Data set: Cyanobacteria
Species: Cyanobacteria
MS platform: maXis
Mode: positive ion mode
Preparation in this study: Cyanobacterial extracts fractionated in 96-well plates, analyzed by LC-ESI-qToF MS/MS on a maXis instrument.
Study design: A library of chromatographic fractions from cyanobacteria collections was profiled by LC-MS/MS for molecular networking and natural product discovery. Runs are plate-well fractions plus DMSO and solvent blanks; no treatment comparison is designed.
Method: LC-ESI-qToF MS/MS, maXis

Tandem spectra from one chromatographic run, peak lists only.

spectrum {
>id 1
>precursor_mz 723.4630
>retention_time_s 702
|Product m/z|Height|
|-----|-----|
|499.2392|100|
|611.3667|99|
|419.2706|61|
|685.4451|52|
|362.9194|43|
|207.1402|34|
|612.3799|32|
|350.2762|32|
|500.2399|31|
|226.9530|30|
|720.5563|30|
|430.9206|30|
|556.8519|30|
|686.4364|29|
|719.5729|29|
|441.3276|28|
|153.0428|27|
|401.2593|27|
|705.8857|27|
|721.4829|27|
|516.9376|26|
|677.4810|26|
|420.2787|26|
|657.5431|26|
|679.6750|26|
|349.2176|25|
|720.9437|25|
|228.9641|24|
}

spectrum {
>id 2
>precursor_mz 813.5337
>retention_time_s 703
|Product m/z|Height|
|-----|-----|
|535.2701|100|
|534.2634|67|
|811.6100|29|
|536.2726|25|
|226.9556|23|
|150.1241|12|
|362.9227|10|
|811.4178|10|
|595.4839|9|
|376.2440|9|
|498.9281|9|
|811.4783|9|
|136.1062|8|
|537.9090|8|
|507.2723|8|
|754.0015|8|
|377.2507|8|
|336.2530|8|
|237.1364|7|
|434.9805|7|
|546.4032|7|
|810.7042|7|
|515.9242|7|
|701.4265|7|
|135.1124|7|
|225.1386|7|
|391.2041|7|
|108.0782|7|
}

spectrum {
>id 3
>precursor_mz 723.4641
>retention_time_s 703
|Product m/z|Height|
|-----|-----|
|499.2423|100|
|419.2729|41|
|611.3649|41|
|500.2445|41|
|721.5178|28|
|685.4442|24|
|420.2779|24|
|612.3644|21|
|226.9542|20|
|720.8106|15|
|721.4817|14|
|294.9373|14|
|720.5293|14|
|135.0065|13|
|686.4265|12|
|214.1097|12|
|719.5519|12|
|362.9187|12|
|447.8999|12|
|720.9655|12|
|309.2105|11|
|651.8713|11|
|107.9665|11|
|158.9669|11|
|455.3211|11|
|705.3088|11|
|295.1463|10|
|218.9223|10|
}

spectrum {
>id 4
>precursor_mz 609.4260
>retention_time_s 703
|Product m/z|Height|
|-----|-----|
|226.9494|100|
|283.2707|81|
|607.3570|73|
|341.2091|70|
|321.1552|60|
|340.1985|57|
|325.2253|56|
|141.0713|54|
|265.9671|54|
|606.6495|50|
|484.1549|47|
|293.2864|46|
|606.8903|46|
|525.3025|45|
|253.0659|44|
|285.3041|43|
|448.4101|43|
|129.9864|42|
|304.9746|42|
|336.2587|42|
|337.1348|42|
|165.0511|41|
|343.2239|41|
|606.2831|41|
|243.9430|40|
|477.9239|40|
|539.3250|40|
|293.2149|39|
}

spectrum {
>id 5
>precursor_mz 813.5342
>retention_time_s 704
|Product m/z|Height|
|-----|-----|
|535.2676|100|
|536.2717|33|
|226.9471|26|
|534.2682|26|
|376.2421|14|
|150.1283|13|
|537.2732|11|
|811.5883|10|
|265.9612|8|
|375.2828|7|
|746.5185|7|
|810.5710|7|
|811.5392|7|
|165.0023|6|
|455.3113|6|
|270.9845|6|
|130.1632|6|
|811.6928|6|
|175.0379|5|
|247.2131|5|
|283.0935|5|
|505.3766|5|
|653.4889|5|
|207.1178|5|
|362.9374|5|
|811.8456|5|
|279.1840|5|
|320.2320|5|
}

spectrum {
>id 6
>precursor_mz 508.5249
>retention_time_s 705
|Product m/z|Height|
|-----|-----|
|506.5558|100|
|256.2678|84|
|437.2332|78|
|259.1145|73|
|258.2729|72|
|226.9531|70|
|216.1140|69|
|471.1213|68|
|441.2929|65|
|282.3185|62|
|284.2970|61|
|301.2162|61|
|506.3029|59|
|439.1712|56|
|227.2538|52|
|223.1041|51|
|97.0252|50|
|285.2937|49|
|442.3092|49|
|207.8733|48|
|236.9952|48|
|176.0818|46|
|379.2785|46|
|411.2791|46|
|505.3227|44|
|470.3541|43|
|475.2956|43|
|254.2831|42|
}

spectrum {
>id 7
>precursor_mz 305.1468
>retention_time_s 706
|Product m/z|Height|
|-----|-----|
|303.1065|100|
|303.1344|63|
|171.0261|50|
|303.1690|50|
|137.0221|38|
|211.8997|35|
|282.0534|30|
}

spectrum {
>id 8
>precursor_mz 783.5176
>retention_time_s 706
|Product m/z|Height|
|-----|-----|
|372.2504|100|
|390.2610|35|
|432.2720|34|
|430.9169|33|
|350.2656|31|
|373.2505|29|
|416.2698|26|
|222.1086|19|
|122.0990|18|
|374.2716|18|
|507.2971|17|
|515.8846|17|
|226.9509|16|
|770.8593|16|
|780.5330|15|
|781.5639|15|
|717.5551|15|
|372.1099|14|
|417.2778|14|
|780.5901|14|
|304.2727|14|
|322.8863|14|
|494.3236|14|
|376.2624|13|
|715.5392|13|
|781.5168|13|
|306.2082|13|
|229.9610|12|
}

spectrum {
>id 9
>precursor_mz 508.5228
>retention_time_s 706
|Product m/z|Height|
|-----|-----|
|256.2635|100|
|441.3007|98|
|226.9501|72|
|469.3362|69|
|505.5451|49|
|144.1406|46|
|405.2854|42|
|257.2763|40|
|379.2320|39|
|282.3074|37|
|304.9880|37|
|285.3037|36|
|500.3576|36|
|477.4319|35|
|292.9590|34|
|254.2886|33|
|227.9501|32|
|258.2665|32|
|442.8657|32|
|459.2123|32|
|241.2313|31|
|283.3145|31|
|437.2608|31|
|505.3945|31|
|506.3462|30|
|150.1251|28|
|506.5553|28|
|327.2120|28|
}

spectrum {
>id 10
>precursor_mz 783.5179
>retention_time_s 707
|Product m/z|Height|
|-----|-----|
|372.2491|100|
|226.9531|53|
|390.2618|49|
|430.9069|40|
|350.2649|38|
|374.2713|35|
|447.9033|31|
|432.2745|31|
|433.2775|30|
|158.9610|26|
|122.0970|22|
|515.8947|21|
|494.5643|20|
|243.9420|20|
|375.2646|19|
|781.5178|19|
|108.0804|19|
|566.8824|18|
|265.9666|18|
|373.2563|18|
|387.2327|17|
|498.8960|17|
|416.2704|16|
|388.2465|15|
|248.1263|15|
|392.2698|14|
|288.1573|13|
|294.9364|13|
}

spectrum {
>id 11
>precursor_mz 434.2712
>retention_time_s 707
|Product m/z|Height|
|-----|-----|
|374.2713|100|
|227.9562|97|
|226.9538|88|
|432.2221|71|
|265.9610|67|
|343.2613|65|
|90.9753|64|
|107.0940|63|
|194.0840|63|
|242.2900|63|
|389.2632|63|
|431.3841|63|
|144.1058|59|
|432.7641|59|
|149.0354|58|
|393.2339|58|
|150.1255|55|
|431.3250|54|
|217.1336|53|
|417.2652|53|
|431.1813|53|
|353.2781|50|
|375.2261|50|
|207.0057|49|
|302.1846|49|
|375.2682|49|
|431.2878|49|
|252.8655|47|
}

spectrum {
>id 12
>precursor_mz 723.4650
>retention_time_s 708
|Product m/z|Height|
|-----|-----|
|499.2434|100|
|611.3684|62|
|419.2769|52|
|500.2468|29|
|612.3732|20|
|420.2807|12|
|357.2411|6|
|501.2537|6|
|226.9526|6|
|685.4334|6|
|721.4899|5|
|136.1115|5|
|721.5369|5|
|146.9804|4|
|613.3751|4|
|481.2287|4|
|350.2723|4|
|421.2818|4|
|720.5270|3|
|719.5309|3|
|719.4968|3|
|247.2150|3|
|336.2605|3|
|362.9327|3|
|402.2653|3|
|686.4392|2|
|90.9771|2|
|499.3266|2|
}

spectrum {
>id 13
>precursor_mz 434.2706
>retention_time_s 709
|Product m/z|Height|
|-----|-----|
|374.2637|100|
|158.9645|83|
|228.9586|53|
|226.9490|52|
|320.8675|52|
|431.2003|48|
|227.9545|48|
|177.1132|46|
|432.4450|42|
|283.1811|40|
|232.9792|40|
|371.2361|40|
|297.0052|38|
|375.2797|37|
|432.2768|37|
|91.0550|37|
|393.4229|36|
|431.3798|33|
|311.2957|32|
|312.3054|31|
|398.2280|31|
|161.0198|29|
|415.2641|29|
|149.1349|29|
|432.1941|29|
|193.0900|28|
|352.2838|28|
|396.2573|28|
}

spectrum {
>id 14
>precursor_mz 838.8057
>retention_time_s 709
|Product m/z|Height|
|-----|-----|
|226.9523|100|
|702.8647|30|
|634.8740|29|
|566.8928|24|
|770.8609|18|
|158.9635|15|
|771.4911|15|
|430.9172|14|
|294.9389|13|
|362.9240|12|
|227.9565|12|
|390.2589|12|
|455.3333|12|
|175.9607|12|
|761.3180|12|
|546.8268|12|
|404.2335|11|
|358.1895|11|
|435.2989|11|
|557.2740|11|
|603.3018|11|
|567.4741|10|
|265.9605|10|
|150.1263|10|
|217.1041|10|
|525.2891|10|
|568.9063|10|
|237.0048|10|
}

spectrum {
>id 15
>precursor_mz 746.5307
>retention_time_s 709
|Product m/z|Height|
|-----|-----|
|709.3795|100|
|710.3781|28|
|711.3802|15|
|351.1190|10|
|281.2176|9|
|142.0888|8|
|590.3928|8|
|693.3495|7|
|358.2347|6|
|744.5304|6|
|701.5067|6|
|226.9551|6|
|744.5987|6|
|654.3528|5|
|165.0957|5|
|130.1590|4|
|487.8173|4|
|634.4401|4|
|708.9543|4|
|743.5378|4|
|472.9009|4|
|430.9143|4|
|709.5118|4|
|726.1193|4|
|205.0437|4|
|371.1518|4|
|709.2404|4|
|618.4069|4|
}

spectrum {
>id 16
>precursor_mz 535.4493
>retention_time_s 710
|Product m/z|Height|
|-----|-----|
|226.9517|100|
|122.0977|88|
|158.9652|74|
|532.3516|70|
|265.9621|68|
|533.5322|65|
|533.3599|62|
|532.8501|57|
|533.4516|48|
|254.2981|45|
|532.5319|43|
|150.1202|36|
|333.1841|32|
|491.7922|32|
|270.3167|31|
|271.3251|31|
|497.3847|31|
|533.5755|31|
|495.5244|30|
|470.1567|30|
|205.0461|28|
|531.8424|28|
|266.2792|28|
|401.9359|28|
|467.2924|28|
|260.9374|27|
|378.3568|27|
|112.1109|27|
}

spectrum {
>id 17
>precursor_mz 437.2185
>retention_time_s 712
|Product m/z|Height|
|-----|-----|
|434.2871|100|
|435.2898|62|
|371.1673|18|
|375.2741|15|
|171.0287|13|
|300.9679|11|
|376.2662|10|
|400.2148|10|
|435.2199|10|
|226.9479|10|
|252.2686|10|
|374.2760|10|
|352.2831|10|
|249.0966|10|
|232.9781|9|
|185.8929|9|
|144.1000|9|
|184.8879|9|
|402.2592|9|
|435.4546|9|
|188.9925|8|
|344.2045|8|
|368.9582|7|
|428.6670|7|
|372.1542|6|
}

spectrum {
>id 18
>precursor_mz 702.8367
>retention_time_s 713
|Product m/z|Height|
|-----|-----|
|226.9518|100|
|430.9117|93|
|498.8956|39|
|158.9628|37|
|362.9270|36|
|566.8879|24|
|699.4989|16|
|700.5124|16|
|227.9636|14|
|698.9791|14|
|217.1004|14|
|388.2434|13|
|431.9096|12|
|699.9620|11|
|294.9355|11|
|464.9122|10|
|700.5496|10|
|520.3561|9|
|667.9166|8|
|699.5788|8|
|158.8881|8|
|623.3718|8|
|239.0943|8|
|302.3008|8|
|624.8430|8|
|700.0118|8|
|292.1079|8|
|588.4103|8|
}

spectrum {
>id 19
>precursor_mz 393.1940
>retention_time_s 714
|Product m/z|Height|
|-----|-----|
|390.2616|100|
|204.0894|43|
|391.2675|43|
|391.2166|42|
|226.9501|31|
|158.9666|25|
|194.0468|23|
|175.9493|22|
|391.3205|21|
|335.2382|21|
|391.1892|19|
|133.0890|18|
|322.9676|18|
|243.0168|18|
|166.0795|17|
|178.0933|17|
|390.4111|16|
}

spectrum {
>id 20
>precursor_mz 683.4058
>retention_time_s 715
|Product m/z|Height|
|-----|-----|
|158.9678|100|
|185.1444|81|
|243.9419|77|
|680.4466|76|
|680.5709|76|
|341.0241|74|
|679.4742|73|
|600.4680|66|
|358.2518|65|
|621.3907|63|
|652.4732|63|
|343.2362|62|
|680.9822|62|
|150.1441|61|
|185.8869|61|
|229.1405|61|
|503.2173|61|
|613.3516|61|
|566.8854|60|
|181.1115|57|
|598.3249|57|
|312.2991|56|
|355.2344|56|
|407.9400|56|
|137.8263|55|
|152.0688|55|
|226.9513|55|
|336.2406|55|
}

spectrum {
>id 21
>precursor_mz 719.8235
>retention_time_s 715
|Product m/z|Height|
|-----|-----|
|499.2419|100|
|611.3625|77|
|500.2398|69|
|419.2772|59|
|420.2746|49|
|226.9482|41|
|447.8973|37|
|388.2451|36|
|364.2364|33|
|402.2643|29|
|325.0554|28|
|362.9263|27|
|158.9636|27|
|306.1940|25|
|361.2646|25|
|346.1996|23|
|278.1371|22|
|717.5956|22|
|256.9630|21|
|481.5037|21|
|612.3730|21|
|175.9552|20|
|255.1865|20|
|254.2752|20|
|678.1246|20|
|121.0581|20|
|272.0754|20|
|333.1651|20|
}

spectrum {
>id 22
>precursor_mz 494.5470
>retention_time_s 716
|Product m/z|Height|
|-----|-----|
|242.2811|100|
|226.9507|90|
|270.3134|85|
|362.9254|49|
|455.3131|39|
|243.2864|35|
}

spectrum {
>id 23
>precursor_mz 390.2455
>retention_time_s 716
|Product m/z|Height|
|-----|-----|
|166.0799|100|
|387.2239|92|
|191.0714|88|
|349.2577|82|
|177.0812|74|
|301.2508|70|
|219.2018|67|
|359.1913|66|
|388.2462|62|
|144.1096|59|
|158.9637|59|
|387.2709|59|
|149.0245|56|
|182.8996|53|
|223.1071|53|
|367.2827|53|
|132.0563|52|
|375.9732|51|
|388.4581|51|
|387.1769|48|
}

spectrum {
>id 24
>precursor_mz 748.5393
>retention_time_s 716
|Product m/z|Height|
|-----|-----|
|709.3770|100|
|711.3835|75|
|688.5452|72|
|710.3845|43|
|306.1356|41|
|689.5429|31|
|712.3835|28|
|746.5822|28|
|158.9637|27|
|226.9501|25|
|580.2817|24|
|144.1081|20|
|166.0877|19|
|229.1382|18|
|301.2508|18|
|543.9779|18|
|684.4239|18|
|272.0008|17|
|745.6439|17|
|323.2404|17|
|494.4344|17|
|693.3287|16|
|139.0792|16|
|679.3553|16|
|487.3686|16|
|379.9131|15|
|142.0864|15|
|226.8911|15|
}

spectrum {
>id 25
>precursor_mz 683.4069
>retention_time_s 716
|Product m/z|Height|
|-----|-----|
|226.9539|100|
|362.9327|41|
|341.1443|39|
|680.4586|37|
|680.9326|32|
|354.3101|32|
|129.9818|31|
|378.8991|31|
|447.8890|30|
|358.2493|29|
|603.3547|29|
|133.0665|29|
|264.0699|28|
|369.1762|28|
|341.0083|28|
|680.5787|28|
|360.0326|27|
|158.9609|27|
|265.9581|27|
|625.9290|27|
|573.3463|25|
|345.2538|25|
|275.1335|24|
|312.3070|24|
|505.3679|24|
|681.3292|24|
|294.9580|24|
|621.3992|24|
}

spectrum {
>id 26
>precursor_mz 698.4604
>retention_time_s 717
|Product m/z|Height|
|-----|-----|
|226.9521|100|
|430.9177|45|
|696.4911|23|
|311.2930|23|
|158.9614|22|
|350.2698|20|
|362.9240|20|
|566.8823|20|
|374.2681|18|
|379.9123|17|
|360.2667|17|
|312.3005|16|
|265.9581|15|
|498.8967|15|
|682.4778|13|
|223.1844|12|
|578.6079|12|
|366.9015|11|
|667.4296|11|
|135.0025|11|
|285.0586|11|
|392.2809|11|
|450.2653|11|
|695.5051|11|
|229.2912|10|
|294.9395|10|
|631.3961|10|
|633.5161|10|
}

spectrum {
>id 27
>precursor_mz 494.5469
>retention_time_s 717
|Product m/z|Height|
|-----|-----|
|226.9512|100|
|270.3161|30|
|492.2906|30|
|362.9243|24|
|492.8001|23|
|242.2849|22|
}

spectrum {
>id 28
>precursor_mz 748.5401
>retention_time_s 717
|Product m/z|Height|
|-----|-----|
|688.5426|100|
|709.3841|94|
|710.3891|54|
|711.3781|49|
|226.9507|46|
|372.2612|42|
|432.2736|39|
|683.4235|38|
|744.5560|37|
|746.8447|35|
|351.2679|33|
|746.5466|31|
|422.1811|30|
|689.5484|28|
|447.9112|27|
|714.9861|27|
|685.4424|26|
|405.1028|25|
|417.2778|25|
|167.1458|23|
|158.9667|23|
|267.1478|23|
|745.6573|23|
|209.1864|22|
|362.9236|22|
|406.9508|22|
|581.2785|22|
|252.8830|22|
}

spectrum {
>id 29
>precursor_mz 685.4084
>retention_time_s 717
|Product m/z|Height|
|-----|-----|
|683.4363|100|
|226.9532|25|
|683.5607|16|
|682.1218|14|
|197.1254|13|
|682.6322|13|
|246.1204|11|
|265.9915|11|
|406.9629|11|
|306.1334|11|
|133.1060|11|
|181.0779|11|
|621.8967|11|
|231.2035|11|
|458.9627|11|
|619.3930|10|
|150.1279|10|
|649.4117|10|
|152.1312|10|
|161.1388|10|
|336.9254|10|
|360.2688|10|
|376.2445|10|
|472.3310|10|
|621.4346|10|
|136.1136|10|
|430.9208|10|
|374.2321|9|
}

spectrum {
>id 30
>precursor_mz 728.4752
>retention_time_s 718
|Product m/z|Height|
|-----|-----|
|685.4352|100|
|686.4403|62|
|687.4470|28|
|724.4915|12|
|226.9496|12|
|362.9205|7|
|726.4447|7|
|725.4081|7|
|726.8555|6|
|352.2583|6|
|304.9893|6|
|725.5178|6|
|685.5233|6|
|119.0859|5|
|272.1297|5|
|661.4830|5|
|320.8780|5|
|158.9697|5|
|336.2538|5|
|668.3625|5|
|530.7440|5|
|357.1668|5|
|151.1219|5|
|391.2641|5|
|475.3191|5|
|315.1941|5|
|323.2272|5|
|200.9623|5|
}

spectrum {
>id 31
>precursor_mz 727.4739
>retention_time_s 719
|Product m/z|Height|
|-----|-----|
|685.4341|100|
|686.4379|51|
|727.4637|15|
|687.4452|11|
|688.4457|5|
|226.9550|4|
|704.4520|3|
|724.4819|3|
|724.5250|3|
|546.3752|2|
}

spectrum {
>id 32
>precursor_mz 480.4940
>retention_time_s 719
|Product m/z|Height|
|-----|-----|
|441.3008|100|
|442.3109|61|
|478.2996|54|
|256.2627|51|
|189.1240|38|
|229.2378|33|
|284.2901|30|
|256.3075|30|
|478.3415|28|
|158.9638|27|
|233.2615|27|
|283.1765|26|
|129.9887|25|
|311.2042|24|
|478.5155|24|
|174.9433|24|
|175.9526|23|
|203.9425|23|
|375.1908|23|
|443.3144|23|
|266.0913|22|
|478.3806|22|
|419.0056|21|
|94.0656|21|
|268.2859|21|
|195.1244|20|
|425.1242|20|
|226.9422|19|
}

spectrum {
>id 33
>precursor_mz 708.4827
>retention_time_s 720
|Product m/z|Height|
|-----|-----|
|495.2630|100|
|663.4509|58|
|551.3246|46|
|496.2668|34|
|439.2007|33|
|664.4511|27|
|440.2015|18|
|552.3295|13|
|607.3898|13|
|226.9492|8|
|665.4539|7|
|608.3885|6|
|497.2732|6|
|609.3991|5|
|553.3287|5|
|706.5101|4|
|441.2044|4|
|705.4654|4|
|417.2511|3|
|704.4667|3|
|370.4303|3|
|401.2895|3|
|440.4400|3|
|554.3339|3|
|706.6176|3|
|396.2994|3|
|643.3878|3|
|678.4207|3|
}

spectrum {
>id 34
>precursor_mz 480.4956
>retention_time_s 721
|Product m/z|Height|
|-----|-----|
|256.2608|100|
|228.2307|85|
|441.2959|85|
|477.2775|39|
|219.7554|36|
|229.2311|35|
|342.2652|34|
|255.2313|34|
|129.9928|33|
|213.0681|33|
|232.9722|32|
|151.0917|31|
|158.9646|31|
|411.2018|31|
|197.0014|30|
|412.2837|30|
|447.8991|30|
|271.3247|29|
|286.1171|29|
|350.8277|29|
|478.3183|29|
|209.0305|28|
|351.7077|28|
|478.2444|28|
|313.3303|26|
|336.2775|26|
|442.3071|26|
|461.2731|26|
}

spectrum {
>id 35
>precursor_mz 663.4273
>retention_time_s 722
|Product m/z|Height|
|-----|-----|
|439.2016|100|
|495.2642|94|
|607.3946|36|
|440.2033|28|
|496.2654|27|
|551.3253|27|
|383.1413|26|
|226.9451|24|
|327.0819|21|
|608.3838|20|
|498.2718|18|
|362.9262|16|
|430.9130|14|
|552.3287|14|
|661.5027|13|
|371.2578|12|
|363.1908|12|
|296.3291|11|
|305.1092|11|
|609.3884|11|
|283.2839|10|
|147.1101|10|
|256.9729|10|
|441.2067|10|
|659.5477|10|
|661.5970|10|
|151.1406|10|
|470.9501|10|
}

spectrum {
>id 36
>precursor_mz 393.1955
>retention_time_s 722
|Product m/z|Height|
|-----|-----|
|226.9583|100|
|390.2606|100|
|158.9684|99|
|391.2549|62|
|135.1004|48|
|123.0451|47|
|391.1994|47|
|172.1255|46|
|242.1557|46|
|120.9860|44|
|149.0299|42|
|277.1363|41|
|279.1902|37|
|327.2043|33|
}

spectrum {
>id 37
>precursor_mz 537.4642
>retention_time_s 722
|Product m/z|Height|
|-----|-----|
|265.9615|100|
|535.3240|93|
|535.4661|63|
|520.5784|45|
|226.9865|41|
|183.1011|35|
|470.3329|35|
|534.3430|34|
|453.7962|34|
|405.0485|31|
|129.9883|30|
|400.2340|30|
|402.9251|30|
|158.9645|29|
|468.2900|29|
|282.3148|28|
|359.8657|28|
|120.9116|27|
|267.1561|27|
|284.2914|27|
|285.3034|27|
|492.5462|27|
|362.9444|25|
|519.5532|25|
|217.0798|25|
|401.9445|25|
|186.0119|24|
|226.9536|24|
}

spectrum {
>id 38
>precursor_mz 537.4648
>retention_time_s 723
|Product m/z|Height|
|-----|-----|
|265.9595|100|
|535.3214|48|
|535.4662|37|
|266.3082|35|
|336.1282|33|
|444.8164|33|
|519.4084|33|
|503.5039|31|
|245.1433|31|
|58.9071|30|
|198.9667|30|
|283.3150|29|
|116.1082|28|
|393.3231|28|
|534.2949|28|
|197.9773|27|
|492.5318|27|
|508.5610|27|
|366.4057|27|
|534.3408|27|
|262.2847|26|
|456.3770|26|
|533.9776|26|
|535.5051|26|
|266.9644|25|
|337.9398|25|
|455.1835|25|
|480.8543|25|
}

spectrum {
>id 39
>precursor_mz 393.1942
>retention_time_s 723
|Product m/z|Height|
|-----|-----|
|390.2575|100|
|391.1950|47|
|391.2692|35|
|325.0596|29|
|166.0885|27|
|203.0623|24|
|90.9769|22|
|252.0061|21|
|226.9477|20|
|350.2617|19|
|351.9318|19|
|176.0631|18|
|227.1426|18|
|228.2654|18|
|389.9489|18|
|245.0312|17|
|390.1847|17|
}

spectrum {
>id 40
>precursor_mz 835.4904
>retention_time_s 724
|Product m/z|Height|
|-----|-----|
|173.0788|100|
|226.9530|44|
|702.8646|23|
|566.8802|16|
|634.8658|14|
|430.9078|13|
|685.4411|11|
|176.1409|10|
|174.0809|9|
|174.1255|8|
|685.4817|8|
|158.9592|8|
|832.5847|8|
|832.5235|7|
|771.4962|7|
|171.0902|7|
|767.6858|7|
|420.8842|6|
|682.3964|6|
|833.5859|6|
|498.8952|6|
|222.1095|6|
|310.9474|5|
|386.2061|5|
|362.9316|5|
|415.0314|5|
|765.7522|5|
|177.1398|5|
}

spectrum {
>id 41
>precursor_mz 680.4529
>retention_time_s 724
|Product m/z|Height|
|-----|-----|
|495.2654|100|
|663.4512|74|
|664.4526|51|
|439.1997|46|
|496.2694|38|
|551.3256|31|
|552.3250|18|
|607.3837|18|
|608.3867|10|
|383.1496|10|
|665.4599|9|
|680.4517|9|
|158.9684|9|
|440.2008|7|
|243.9443|7|
|676.5156|7|
|553.3510|6|
|529.9488|6|
|226.9473|6|
|270.9818|5|
|609.3845|5|
|173.0785|5|
|368.9731|5|
|495.1772|5|
|676.4453|5|
|327.0821|5|
|515.8914|5|
|497.2737|5|
}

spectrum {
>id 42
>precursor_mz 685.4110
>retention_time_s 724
|Product m/z|Height|
|-----|-----|
|683.4344|100|
|664.4587|51|
}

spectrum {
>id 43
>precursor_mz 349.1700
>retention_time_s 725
|Product m/z|Height|
|-----|-----|
|347.1632|100|
|347.2586|94|
|347.1356|71|
|160.1345|65|
|107.9683|47|
|347.2116|47|
|269.0587|45|
|129.9839|44|
|245.1340|44|
|269.1631|43|
|297.8553|39|
}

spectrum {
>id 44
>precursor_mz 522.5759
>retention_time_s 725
|Product m/z|Height|
|-----|-----|
|480.5088|100|
|519.3297|47|
|282.3134|43|
|519.8290|39|
|268.3087|37|
|158.1543|33|
|519.4781|33|
|159.9658|32|
|441.3051|30|
|458.9477|30|
|492.5555|30|
|170.0880|29|
|505.4254|28|
|223.0950|26|
|298.3534|26|
|453.1743|25|
|519.5538|25|
|315.9561|24|
|520.8422|24|
|151.0331|23|
|478.3274|23|
|371.1814|23|
|503.2763|23|
|519.2225|23|
|301.1848|22|
|321.8715|22|
|520.5768|22|
|457.2444|22|
}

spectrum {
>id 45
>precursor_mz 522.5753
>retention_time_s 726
|Product m/z|Height|
|-----|-----|
|480.5132|100|
|481.5139|63|
|520.3336|50|
|254.2756|38|
|455.3100|38|
|240.2710|38|
|485.2749|33|
|216.9305|29|
|519.8190|29|
|356.2556|29|
|486.3054|29|
|400.9589|28|
|456.8572|28|
|252.8848|27|
|170.1891|27|
|270.3230|27|
|505.5548|25|
|480.9807|25|
|482.3255|25|
|520.8466|25|
|384.9520|24|
|520.5681|24|
|352.2826|23|
|253.2393|23|
|267.2863|23|
|226.9506|22|
|249.9480|22|
|444.2059|22|
}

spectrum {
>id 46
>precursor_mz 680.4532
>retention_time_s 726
|Product m/z|Height|
|-----|-----|
|495.2635|100|
|663.4477|77|
|439.2030|43|
|551.3287|34|
|664.4525|33|
|496.2701|29|
|677.4852|24|
|440.2040|21|
|226.9535|19|
|243.9485|17|
|677.3986|16|
|383.1395|16|
|552.3325|15|
|607.3931|12|
|497.2657|12|
|337.1368|12|
|474.9359|12|
|678.4702|11|
|613.3671|11|
|473.9513|10|
|676.7690|10|
|172.1256|10|
|354.8976|10|
|440.2941|10|
|677.5714|10|
|297.7007|9|
|394.0453|9|
|557.2535|9|
}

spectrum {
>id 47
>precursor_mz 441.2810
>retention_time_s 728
|Product m/z|Height|
|-----|-----|
|438.2397|100|
|315.1282|56|
|158.9680|53|
|372.2275|53|
|299.1675|52|
|439.2830|52|
|439.4668|51|
|350.2533|48|
|276.1165|47|
|262.9094|46|
|315.0187|46|
|245.0990|45|
|376.2391|44|
|373.1821|41|
|399.2666|41|
|304.9626|40|
|171.1920|38|
|245.0274|38|
|308.0939|38|
|372.1599|38|
|399.2345|38|
|218.9123|38|
|275.1092|38|
|214.2570|37|
|437.2342|37|
|336.2513|36|
|380.3035|35|
|276.1826|34|
}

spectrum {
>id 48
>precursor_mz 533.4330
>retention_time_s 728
|Product m/z|Height|
|-----|-----|
|530.5258|100|
|531.3557|62|
|531.5300|32|
|226.9478|30|
|284.2949|30|
|243.9450|28|
|409.1862|16|
|149.0053|15|
|497.8401|15|
|158.9667|15|
|507.2862|15|
|453.7763|14|
|123.9381|14|
|259.9115|13|
|265.9802|13|
|463.3382|13|
|107.9618|13|
|132.9856|13|
|227.9522|12|
|330.9786|12|
|395.1944|12|
|464.8383|12|
|531.5770|12|
|351.0356|12|
|377.1606|12|
|531.8680|12|
|257.0712|12|
|320.2949|12|
}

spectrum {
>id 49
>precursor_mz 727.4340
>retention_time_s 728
|Product m/z|Height|
|-----|-----|
|685.4337|100|
|686.4376|61|
|687.4388|11|
|688.4335|3|
|592.8271|2|
}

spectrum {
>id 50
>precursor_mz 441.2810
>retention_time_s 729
|Product m/z|Height|
|-----|-----|
|439.4326|100|
|371.2576|58|
|401.3687|52|
|173.1601|50|
|371.1185|50|
|116.0783|48|
|171.0979|48|
|315.2347|44|
|397.3830|44|
|439.2931|44|
|130.0128|42|
|181.1254|42|
|283.2702|42|
|373.0759|39|
|167.0464|37|
|310.3714|37|
|397.2918|37|
|209.0255|35|
|439.3972|31|
|438.3412|27|
|439.3268|25|
}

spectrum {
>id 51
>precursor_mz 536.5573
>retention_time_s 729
|Product m/z|Height|
|-----|-----|
|533.5725|100|
|492.6600|94|
|534.5741|66|
|471.9089|40|
|150.1608|33|
|349.2607|30|
|99.0128|28|
|489.9290|27|
|198.0214|27|
|402.1050|27|
|533.4763|27|
|534.7360|27|
|245.1793|26|
|269.1056|26|
|337.2511|26|
|533.9955|26|
|502.5629|25|
|345.1786|25|
|282.3367|24|
|330.9122|24|
|521.6898|24|
|534.4869|24|
|266.0219|24|
|491.5485|24|
|269.0077|23|
|485.9138|23|
|130.0153|22|
|459.0457|22|
}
